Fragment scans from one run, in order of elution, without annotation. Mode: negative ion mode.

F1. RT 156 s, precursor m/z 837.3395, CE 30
# over 25%
202.0788 / 203.0857 / 462.9877 / 140.9757 / 142.9726 / 463.9849
# 5 to 25%
489.4899 / 498.3264 / 461.9895 / 490.4898 / 488.4950 / 437.4855 / 499.6575 / 515.9950 / 497.6578 / 464.9836 / 436.4855 / 500.3256 / 517.9857 / 92.9282 / 498.9924 / 491.4876

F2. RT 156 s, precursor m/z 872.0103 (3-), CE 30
# over 25%
202.0788 / 203.0864
# 5 to 25%
426.9892 / 444.6550 / 443.9947 / 427.6564 / 426.3215 / 445.3238 / 481.3249 / 428.9854 / 541.5094 / 543.4919 / 445.9871 / 428.3159 / 425.6589 / 463.6599 / 1576.4772 / 384.4841
# up to 5%
195.9745

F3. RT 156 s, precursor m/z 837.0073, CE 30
# over 25%
202.0788 / 462.9888 / 140.9758 / 461.9896 / 203.0861 / 463.9854 / 142.9728 / 498.3232 / 490.4891 / 488.4921 / 498.9889 / 489.4902 / 515.9935 / 464.9834 / 491.4887 / 92.9279 / 516.9907 / 499.6569 / 195.9761 / 436.4870 / 460.9902 / 517.9902

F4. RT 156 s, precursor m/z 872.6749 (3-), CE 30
# over 25%
202.0788 / 203.0866
# 5 to 25%
427.6563 / 426.3255 / 444.6567 / 426.9904 / 428.3189 / 462.3230 / 462.9919 / 445.9903 / 428.9883 / 409.9876 / 409.3201 / 515.9973 / 481.9915 / 410.6550 / 596.4936 / 445.3243 / 446.6553 / 542.5009 / 337.5272 / 444.9877

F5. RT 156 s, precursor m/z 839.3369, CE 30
# over 25%
202.0788 / 203.0861 / 108.9021
# 5 to 25%
142.9731 / 462.9896 / 464.9875 / 140.9758 / 491.4892 / 463.9857 / 490.4944 / 92.9284 / 517.9933 / 195.9767 / 489.4912 / 465.9842 / 94.9254 / 500.3208 / 499.6587 / 498.9927 / 492.4897 / 437.4841 / 461.9928

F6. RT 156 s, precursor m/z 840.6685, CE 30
# over 25%
202.0788 / 203.0867 / 108.9020
# 5 to 25%
253.2175 / 110.8989 / 491.4899 / 142.9735 / 464.9872 / 94.9255 / 492.4889 / 140.9763 / 144.9708 / 465.9844 / 197.9728 / 490.4875 / 195.9770 / 202.1018 / 463.9901 / 518.9861 / 201.0706 / 281.2516 / 465.4699

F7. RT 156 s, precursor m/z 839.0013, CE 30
# over 25%
202.0788 / 203.0860 / 142.9728
# 5 to 25%
464.9859 / 463.9889 / 140.9762 / 490.4874 / 462.9911 / 492.4837 / 491.4882 / 108.9018 / 92.9284 / 500.3226 / 489.4931 / 465.9838 / 498.9904 / 498.3282 / 517.9908 / 94.9254 / 437.4884 / 516.9919 / 499.6601

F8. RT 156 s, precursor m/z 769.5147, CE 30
# over 25%
253.2173 / 255.2328 / 202.0788 / 254.2209 / 281.2487
# 5 to 25%
203.0858 / 256.2365 / 227.2017 / 282.2523
# up to 5%
168.0424 / 92.9283

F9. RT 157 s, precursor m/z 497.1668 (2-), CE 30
# over 25%
497.1671 / 202.0788 / 203.0863
# 5 to 25%
283.2644 / 171.9832 / 479.2773 / 282.2527 / 417.2106 / 193.9793 / 172.9904
# up to 5%
140.9758 / 195.0063 / 301.9818 / 195.9765 / 248.9787

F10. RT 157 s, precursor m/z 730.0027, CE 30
# over 25%
202.0788 / 203.0858
# 5 to 25%
253.2181 / 140.9766 / 281.2500 / 142.9734 / 410.9879 / 87.9728 / 408.9870 / 436.4902 / 461.9911 / 195.9767 / 267.2321 / 202.1017
# up to 5%
409.3200 / 434.4925 / 255.2349 / 487.5076 / 461.0026 / 382.4278 / 123.9501 / 125.9461

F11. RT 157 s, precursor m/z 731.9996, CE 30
# over 25%
202.0788 / 203.0863
# 5 to 25%
142.9734 / 409.9878 / 140.9760 / 255.2347 / 253.2190 / 411.9841 / 408.9889 / 356.9843 / 202.1018 / 89.9699 / 193.9800 / 410.9901 / 437.4856
# up to 5%
195.9764 / 412.9868 / 463.9905 / 358.9802 / 490.4894

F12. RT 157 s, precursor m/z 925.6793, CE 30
# over 25%
202.0788 / 203.0858
# 5 to 25%
428.3187 / 427.6553 / 409.3236 / 426.9875
# up to 5%
202.1017 / 390.9860

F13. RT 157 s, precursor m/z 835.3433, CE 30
# over 25%
202.0788 / 203.0859
# 5 to 25%
461.9885 / 462.9905 / 140.9757 / 460.9885 / 489.4881 / 488.4917 / 283.2659 / 496.9955 / 479.3266 / 515.9960 / 142.9735 / 498.3257 / 195.9771 / 497.6579 / 487.4969 / 407.9908 / 193.9793 / 436.4895 / 87.9729 / 514.9966

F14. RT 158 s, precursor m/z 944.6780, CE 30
# over 25%
202.0788 / 552.6593 / 203.0860 / 551.9938 / 517.3253 / 553.3246 / 516.6611 / 589.3238 / 587.3290 / 515.9931 / 569.6629 / 517.9895 / 550.6655 / 499.6554 / 553.9930 / 534.3271
# 5 to 25%
498.9878 / 535.6573 / 587.9943 / 551.3262 / 588.6583 / 606.3284

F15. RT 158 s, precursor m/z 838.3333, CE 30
# over 25%
202.0788 / 203.0863 / 142.9729 / 140.9757 / 463.9869
# 5 to 25%
462.9872 / 464.9872 / 489.4910 / 491.4879 / 490.4923 / 498.9918 / 195.9755 / 108.9025 / 516.9897 / 499.6568 / 500.3211 / 488.4939 / 92.9283 / 515.9949 / 498.3258 / 461.9909 / 517.9877

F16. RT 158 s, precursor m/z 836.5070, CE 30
# over 25%
202.0788 / 203.0861 / 462.9899 / 140.9759 / 461.9890 / 463.9880
# 5 to 25%
490.4898 / 142.9728 / 489.4895 / 498.9883 / 498.3271 / 515.9901 / 488.4944 / 496.9958 / 499.6585 / 514.9956 / 460.9952 / 516.9956 / 193.9796 / 487.4969 / 436.4920 / 497.6594

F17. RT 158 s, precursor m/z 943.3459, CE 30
# over 25%
202.0788 / 203.0862 / 551.9927 / 551.3278 / 515.9932 / 552.6573 / 550.6595 / 534.3227 / 587.9916 / 516.6605 / 587.3289 / 498.9908 / 533.6572
# 5 to 25%
498.3229 / 553.3243 / 586.6605 / 497.6582 / 570.3274 / 534.9896 / 569.6665 / 517.3212 / 605.6639

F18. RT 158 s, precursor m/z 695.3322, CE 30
# over 25%
202.0788 / 356.9821 / 355.9837 / 142.9728 / 140.9757 / 354.9842 / 253.2171 / 409.9844 / 357.9796 / 203.0865 / 87.9726 / 410.9845 / 408.9850 / 437.4843 / 436.4850 / 195.9754 / 123.9492
# 5 to 25%
125.9464 / 144.9699 / 462.9875 / 89.9696 / 193.9796

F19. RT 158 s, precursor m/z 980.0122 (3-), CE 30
# over 25%
202.0788 / 203.0862 / 498.9894 / 499.6566 / 497.6615 / 498.3287 / 479.9939 / 481.9928
# 5 to 25%
500.3253 / 480.6554 / 481.3214 / 498.6543 / 479.3260 / 516.6596 / 496.3279 / 463.6551 / 482.6538 / 2860.4387 / 462.9868 / 464.3260 / 500.6524 / 480.9782

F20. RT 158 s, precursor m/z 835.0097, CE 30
# over 25%
202.0788 / 203.0863
# 5 to 25%
461.9918 / 140.9759 / 488.4940 / 489.4892 / 283.2655 / 460.9959 / 487.4959 / 142.9733 / 515.9891 / 514.9959 / 193.9803 / 490.4938 / 462.9899 / 87.9730 / 354.9891 / 195.9766 / 498.3274 / 516.9944 / 123.9494 / 496.9949

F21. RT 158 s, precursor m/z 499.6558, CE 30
# over 25%
202.0788 / 203.0863
# 5 to 25%
142.9731 / 195.9762 / 140.9767 / 87.9727 / 72.9434 / 193.9794 / 197.9733 / 183.0766 / 227.0676 / 246.9826
# up to 5%
248.9793 / 303.9812 / 250.9761 / 303.2334

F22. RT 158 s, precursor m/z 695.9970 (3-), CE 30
# over 25%
253.2173 / 437.4859 / 436.4871 / 462.9885 / 463.9869 / 409.9858 / 202.0788 / 464.9856 / 410.9828 / 646.4808 / 356.9808 / 383.4833 / 438.4837 / 355.9827 / 461.9908 / 382.4839 / 435.4901 / 277.2172 / 490.4902 / 384.4815 / 408.9859 / 203.0865

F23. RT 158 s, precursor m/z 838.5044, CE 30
# over 25%
202.0788 / 203.0863 / 463.9862 / 142.9726 / 464.9883 / 462.9880 / 140.9759
# 5 to 25%
490.4869 / 461.9888 / 491.4878 / 195.9758 / 517.9881 / 489.4872 / 498.3242 / 516.9866 / 108.9019 / 498.9918 / 409.9889 / 499.6557 / 144.9703 / 481.3230 / 436.4877

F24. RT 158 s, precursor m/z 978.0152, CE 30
# over 25%
202.0788 / 203.0864
# 5 to 25%
426.3234 / 426.9909 / 427.6561 / 445.3228 / 443.9900 / 425.6559 / 409.3215 / 443.3253
# up to 5%
595.4987 / 444.6578 / 140.9762 / 202.1020 / 479.3311 / 597.5002

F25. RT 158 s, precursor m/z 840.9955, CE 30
# over 25%
202.0788 / 203.0862 / 108.9019
# 5 to 25%
253.2182 / 142.9736 / 490.4899 / 94.9254 / 110.8997 / 140.9763 / 465.9852 / 491.4877 / 492.4870 / 463.9863 / 144.9705 / 464.9866 / 195.9769 / 493.4870 / 499.6590 / 466.9829 / 466.4666 / 500.9878 / 135.9457

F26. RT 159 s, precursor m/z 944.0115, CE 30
# over 25%
551.9939 / 552.6594 / 515.9918 / 516.6575 / 551.3270 / 498.3247 / 517.3227 / 498.9896 / 553.3237 / 587.9940 / 515.3263 / 587.3282 / 499.6551 / 534.3240 / 517.9883 / 534.9904 / 588.6605 / 533.6595 / 497.6569 / 568.9943 / 569.6595 / 586.6633

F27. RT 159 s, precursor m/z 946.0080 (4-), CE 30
# over 25%
202.0788 / 695.9921 / 696.6611 / 695.3320 / 203.0864 / 660.6616 / 642.9919 / 660.0024 / 678.3266 / 677.6686 / 659.3315 / 641.6600 / 694.6730 / 678.9951 / 697.3301 / 697.9956 / 642.3290 / 499.6530 / 624.0031 / 624.6614 / 623.3309 / 625.3296

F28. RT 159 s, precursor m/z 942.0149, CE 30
# over 25%
202.0788 / 203.0860
# 5 to 25%
550.6644 / 549.9998 / 514.6644 / 551.3297 / 515.9915 / 551.9989 / 515.3288 / 586.6640 / 587.3299 / 496.9943 / 533.6656 / 568.9911 / 604.3315 / 513.9954 / 532.9974 / 586.0002 / 516.6617 / 444.6570 / 517.3256 / 426.9909

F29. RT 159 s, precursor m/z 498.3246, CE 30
# over 25%
202.0788 / 203.0860
# 5 to 25%
283.2634 / 195.9766 / 140.9763 / 70.9462 / 142.9729 / 301.9838 / 193.9795 / 284.2691 / 87.9727 / 246.9820 / 171.9838 / 248.9809 / 197.9742 / 201.0701
# up to 5%
303.9799 / 250.9782 / 299.9861 / 89.9699 / 123.9494

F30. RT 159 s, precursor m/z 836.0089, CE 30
# over 25%
462.9880 / 461.9896 / 140.9757 / 142.9727 / 489.4902 / 202.0788 / 488.4917 / 515.9915 / 460.9909 / 490.4885 / 463.9857 / 497.6582 / 498.3238 / 516.9885 / 203.0856 / 514.9933 / 498.9910 / 195.9760 / 435.4877 / 436.4867 / 193.9786 / 487.4929

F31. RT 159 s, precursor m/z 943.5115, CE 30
# over 25%
202.0788 / 551.9944 / 203.0864 / 550.6625 / 551.3278 / 552.6606 / 516.6574 / 498.9916 / 587.3303 / 587.9890 / 515.9946
# 5 to 25%
517.3235 / 533.6610 / 553.3268 / 515.3273 / 497.6559 / 586.6640 / 498.3230 / 499.6560 / 570.3237 / 534.3290 / 568.9930

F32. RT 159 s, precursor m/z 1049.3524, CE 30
# over 25%
202.0788 / 203.0860
# 5 to 25%
498.3274 / 498.9929 / 497.6617 / 480.6611 / 479.9920 / 496.9940 / 479.3237 / 515.9898 / 481.3205 / 478.6628 / 623.3298 / 657.3398 / 656.0069 / 460.9861
# up to 5%
443.9920 / 142.9731 / 658.0035 / 382.6964

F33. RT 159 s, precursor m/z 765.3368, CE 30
# over 25%
253.2173
# 5 to 25%
255.2330 / 202.0788 / 254.2205 / 281.2486 / 203.0862
# up to 5%
227.2018 / 303.2340

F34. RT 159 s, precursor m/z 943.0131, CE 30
# over 25%
515.9922 / 551.3275 / 551.9930 / 516.6577 / 515.3267 / 498.3248 / 497.6583 / 550.6611 / 552.6599 / 533.6599 / 587.3290 / 586.6628 / 534.3251 / 532.9933 / 498.9886 / 514.6627 / 549.9951 / 517.3229 / 202.0788 / 496.9921 / 585.9970 / 587.9941

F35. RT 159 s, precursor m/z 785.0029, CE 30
# over 25%
202.0788 / 203.0862
# 5 to 25%
463.9865 / 140.9762 / 142.9736 / 437.4858 / 490.4847 / 436.4875 / 462.9929 / 281.2506 / 409.9863 / 195.9775 / 435.4884
# up to 5%
152.9970 / 202.1021 / 125.9472 / 255.2328 / 461.9921

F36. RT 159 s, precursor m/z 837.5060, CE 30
# over 25%
202.0788 / 203.0863 / 140.9758 / 463.9880 / 462.9882 / 142.9728
# 5 to 25%
489.4903 / 461.9920 / 490.4877 / 491.4865 / 498.9882 / 515.9908 / 498.3253 / 195.9757 / 516.9981 / 436.4880 / 488.4900 / 517.9904 / 499.6586 / 409.9902 / 500.3222 / 193.9799

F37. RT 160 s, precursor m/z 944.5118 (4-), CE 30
# over 25%
202.0788 / 695.3334 / 694.6671 / 641.6627 / 641.0022 / 659.3318 / 203.0868 / 659.9960 / 695.9986 / 642.3276 / 694.0026 / 658.6643 / 677.0005 / 640.3309 / 676.3333 / 623.3293 / 677.6649 / 678.3328 / 660.6594 / 622.6649 / 623.9882 / 642.9950

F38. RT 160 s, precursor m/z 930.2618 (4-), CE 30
# over 25%
659.3289 / 640.3301 / 640.9971 / 641.6595 / 658.6642 / 659.9948 / 623.9944 / 623.3282 / 622.6611 / 657.9977 / 605.6614 / 604.9954 / 639.6639 / 642.3280 / 202.0788 / 587.9905 / 694.6670 / 606.3281 / 203.0855 / 624.6569 / 621.9959 / 676.9991

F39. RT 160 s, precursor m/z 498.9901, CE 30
# over 25%
202.0788 / 203.0860
# 5 to 25%
140.9758 / 142.9734 / 195.9771 / 70.9462 / 193.9792 / 284.2698 / 87.9729 / 183.0775 / 303.9814 / 72.9434 / 248.9797 / 197.9736 / 227.0689
# up to 5%
144.9704 / 202.0555 / 171.9841 / 123.9491

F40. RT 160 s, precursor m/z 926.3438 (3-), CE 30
# over 25%
202.0788 / 203.0862
# 5 to 25%
445.3264 / 462.9937 / 445.9905 / 463.6555 / 464.3214 / 497.6571 / 462.3254 / 480.6634 / 427.6556 / 498.9939 / 499.6580 / 469.3830 / 1658.4291
# up to 5%
728.8307 / 746.9220 / 368.2249 / 402.6897

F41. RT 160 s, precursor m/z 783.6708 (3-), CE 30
# over 25%
489.4896 / 202.0788 / 462.9876 / 490.4883 / 281.2484 / 463.9867 / 203.0862 / 461.9887 / 515.9918 / 498.9901 / 498.3230 / 488.4908 / 255.2326 / 517.9899 / 731.5621 / 491.4880 / 516.9899 / 464.9853 / 487.4920 / 409.9840 / 499.6551 / 253.2181

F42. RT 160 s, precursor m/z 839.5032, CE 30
# over 25%
202.0788 / 203.0863
# 5 to 25%
464.9846 / 142.9727 / 108.9020 / 140.9759 / 463.9892 / 491.4889 / 462.9868 / 492.4875 / 499.6570 / 437.4873 / 195.9778 / 409.9885 / 465.9872 / 500.3231 / 517.9897 / 516.9921 / 490.4897 / 144.9703 / 94.9255 / 489.4915

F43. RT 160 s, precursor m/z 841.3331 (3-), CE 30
# over 25%
202.0788 / 203.0860
# 5 to 25%
519.9899 / 253.2177 / 429.6466 / 329.2487 / 202.1016 / 411.9809 / 281.2503 / 255.2321 / 430.3235 / 411.3127 / 800.7762 / 2086.3516 / 516.6584 / 1433.2123 / 201.0715 / 1357.9326 / 1498.7031 / 301.2184
# up to 5%
278.3098

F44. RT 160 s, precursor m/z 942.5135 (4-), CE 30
# over 25%
202.0788 / 203.0864 / 693.9958 / 657.3328 / 658.6655 / 693.3329 / 694.6671 / 657.9993 / 640.3303 / 659.3302 / 692.6647 / 640.9975 / 639.6608 / 675.6622 / 675.0011 / 621.9963 / 623.3358 / 605.6672 / 695.3369 / 677.0035 / 639.0015
# 5 to 25%
677.6673

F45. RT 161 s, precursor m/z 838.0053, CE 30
# over 25%
202.0788 / 462.9881 / 140.9758 / 142.9729 / 463.9880 / 203.0861 / 498.9902 / 464.9866 / 490.4893 / 491.4879 / 489.4912 / 499.6574 / 515.9931 / 461.9897 / 437.4862 / 436.4865 / 488.4937 / 195.9762 / 498.3247 / 517.9909 / 500.3233
# 5 to 25%
497.6586

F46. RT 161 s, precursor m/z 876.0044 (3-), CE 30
# over 25%
202.0788 / 203.0863
# 5 to 25%
428.3230 / 428.9877 / 202.0560 / 429.6591 / 550.6601 / 588.0026 / 604.9998 / 278.9746 / 546.9763 / 612.1501 / 447.9862 / 430.3177 / 445.9886 / 587.3333 / 375.4739 / 289.6840 / 331.7670

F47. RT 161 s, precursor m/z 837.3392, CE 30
# over 25%
202.0788 / 462.9887 / 463.9877 / 490.4902 / 140.9758 / 142.9729 / 203.0858 / 461.9899 / 488.4932 / 489.4903 / 498.9901 / 498.3237 / 491.4872 / 497.6588 / 499.6550 / 464.9865 / 515.9925 / 436.4861 / 195.9759 / 92.9282 / 409.9851 / 516.9913

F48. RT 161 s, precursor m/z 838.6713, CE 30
# over 25%
202.0788 / 203.0868 / 142.9730
# 5 to 25%
462.9868 / 140.9761 / 490.4903 / 463.9896 / 491.4866 / 464.9849 / 498.9903 / 499.6559 / 489.4885 / 516.9905 / 517.9882 / 92.9284 / 488.4939 / 195.9773 / 492.4883 / 108.9024 / 515.9939 / 498.3261 / 481.9860

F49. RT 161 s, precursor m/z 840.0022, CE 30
# over 25%
202.0788 / 203.0865
# 5 to 25%
108.9018 / 464.9844 / 142.9732 / 462.9892 / 491.4906 / 500.9861 / 463.9869 / 517.9945 / 490.4900 / 140.9763 / 144.9707 / 499.6564 / 492.4858 / 195.9763 / 500.3209 / 466.9851 / 253.2161 / 110.8999 / 437.4855 / 89.9702

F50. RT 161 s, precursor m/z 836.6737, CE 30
# over 25%
202.0788 / 203.0860 / 462.9899 / 489.4897
# 5 to 25%
140.9757 / 463.9886 / 461.9891 / 142.9729 / 498.3277 / 435.4870 / 490.4903 / 498.9889 / 488.4908 / 460.9895 / 515.9888 / 499.6526 / 497.6598 / 193.9801 / 195.9771 / 516.9947 / 92.9284 / 543.4929

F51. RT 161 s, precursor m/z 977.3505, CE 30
# over 25%
202.0788 / 203.0858
# 5 to 25%
444.6550 / 461.6597 / 202.1016
# up to 5%
443.3243 / 409.3215 / 445.3225 / 463.6568 / 443.9904 / 426.9865 / 426.3258

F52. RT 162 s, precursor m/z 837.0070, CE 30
# over 25%
202.0788 / 203.0866 / 140.9759 / 462.9895
# 5 to 25%
142.9730 / 461.9912 / 488.4944 / 463.9873 / 489.4882 / 515.9942 / 436.4883 / 490.4886 / 498.9892 / 516.9879 / 437.4886 / 498.3238 / 499.6554 / 409.9852 / 195.9768 / 464.9866 / 92.9284 / 487.4940

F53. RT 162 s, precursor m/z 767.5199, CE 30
# over 25%
253.2173 / 255.2329 / 254.2206
# 5 to 25%
202.0788 / 281.2488 / 227.2015 / 203.0862 / 256.2363
# up to 5%
480.3089 / 168.0434

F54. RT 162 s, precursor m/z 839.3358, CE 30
# over 25%
202.0788 / 203.0866
# 5 to 25%
490.4889 / 464.9839 / 108.9017 / 140.9757 / 142.9727 / 492.4874 / 499.6556 / 462.9880 / 463.9884 / 491.4878 / 92.9283 / 195.9775 / 481.9889 / 489.4903 / 94.9255 / 517.9924 / 437.4873 / 438.4869 / 87.9730 / 498.9909

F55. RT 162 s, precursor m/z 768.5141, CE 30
# over 25%
253.2172 / 255.2327 / 254.2206
# 5 to 25%
202.0788 / 281.2484 / 256.2362 / 203.0863 / 227.2016 / 282.2519
# up to 5%
168.0429 / 480.3102

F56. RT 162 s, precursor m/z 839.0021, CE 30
# over 25%
202.0788 / 203.0862
# 5 to 25%
464.9870 / 462.9893 / 142.9730 / 140.9754 / 490.4901 / 499.6561 / 463.9885 / 491.4859 / 500.3189 / 195.9756 / 409.9886 / 498.9915 / 437.4875 / 108.9024 / 516.9937 / 489.4935 / 481.9880 / 465.9876 / 94.9254 / 438.4875

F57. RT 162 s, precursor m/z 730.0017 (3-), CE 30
# over 25%
202.0788 / 203.0863
# 5 to 25%
462.9904 / 281.2495 / 253.2182 / 461.9921 / 436.4879 / 267.2323 / 460.9940 / 489.4928 / 490.4930 / 463.9908 / 435.4890 / 426.9928 / 409.9815 / 497.6577 / 427.6533 / 445.3243 / 464.9859 / 437.4860 / 425.6557 / 488.4886

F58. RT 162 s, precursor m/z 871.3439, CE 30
# over 25%
202.0788 / 203.0864
# 5 to 25%
110.8997 / 488.4960 / 514.9978 / 92.9285 / 140.9755 / 490.4888 / 94.9257 / 516.9963
# up to 5%
426.9884 / 202.1017 / 462.9904 / 487.4943 / 142.9740

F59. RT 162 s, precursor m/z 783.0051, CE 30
# over 25%
202.0788 / 203.0864
# 5 to 25%
281.2493 / 255.2329 / 140.9757 / 253.2187 / 435.4891 / 462.9891 / 267.2338 / 436.4901 / 461.9935 / 282.2517 / 202.1016 / 142.9739 / 87.9730
# up to 5%
195.9782 / 241.2179

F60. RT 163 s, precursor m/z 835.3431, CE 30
# over 25%
140.9757 / 202.0788 / 461.9899 / 462.9885 / 489.4900 / 488.4912 / 460.9914 / 142.9727 / 487.4938 / 497.6588 / 498.3233 / 514.9923 / 435.4885 / 490.4893 / 283.2645 / 515.9928 / 496.9922 / 436.4864 / 203.0863 / 479.9908 / 195.9758 / 193.9793

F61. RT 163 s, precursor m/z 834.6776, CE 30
# over 25%
202.0788 / 461.9901 / 460.9922 / 140.9758 / 283.2651 / 488.4926 / 487.4935 / 203.0857 / 489.4907 / 462.9881 / 496.9944 / 142.9731 / 152.9960 / 498.3236 / 514.9957 / 497.6590 / 496.3304 / 515.9913 / 435.4877 / 434.4905 / 513.9960 / 193.9789

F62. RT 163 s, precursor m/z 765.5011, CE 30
# over 25%
253.2175 / 255.2331
# 5 to 25%
202.0788 / 281.2487 / 254.2210 / 227.2021 / 203.0863
# up to 5%
716.5232

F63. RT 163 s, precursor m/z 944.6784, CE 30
# over 25%
202.0788 / 203.0860 / 516.6619 / 553.3225 / 552.6604 / 553.9889 / 551.9911 / 534.9916 / 588.6592 / 517.3196 / 551.3249 / 499.6532 / 587.3279 / 498.9889 / 498.3209 / 515.9895 / 570.9922
# 5 to 25%
500.3183 / 517.9902 / 587.9956 / 534.3218 / 515.3264

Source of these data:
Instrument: Thermo Orbitrap Exploris 120
Preparation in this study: Cells scraped in cold 80% methanol, sonicated, dried under nitrogen, reconstituted; HILIC (BEH Amide) negative-mode Orbitrap Exploris 120, m/z 70-1050, MS2 HCD; pooled QC injected every 10 runs.
Run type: pooled QC
Sample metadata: material: Tumor cells; chromatography: HILIC; ACQUITY UPLC BEH Amide (150 x 2.1 mm, 1.7 μm)
Dataset: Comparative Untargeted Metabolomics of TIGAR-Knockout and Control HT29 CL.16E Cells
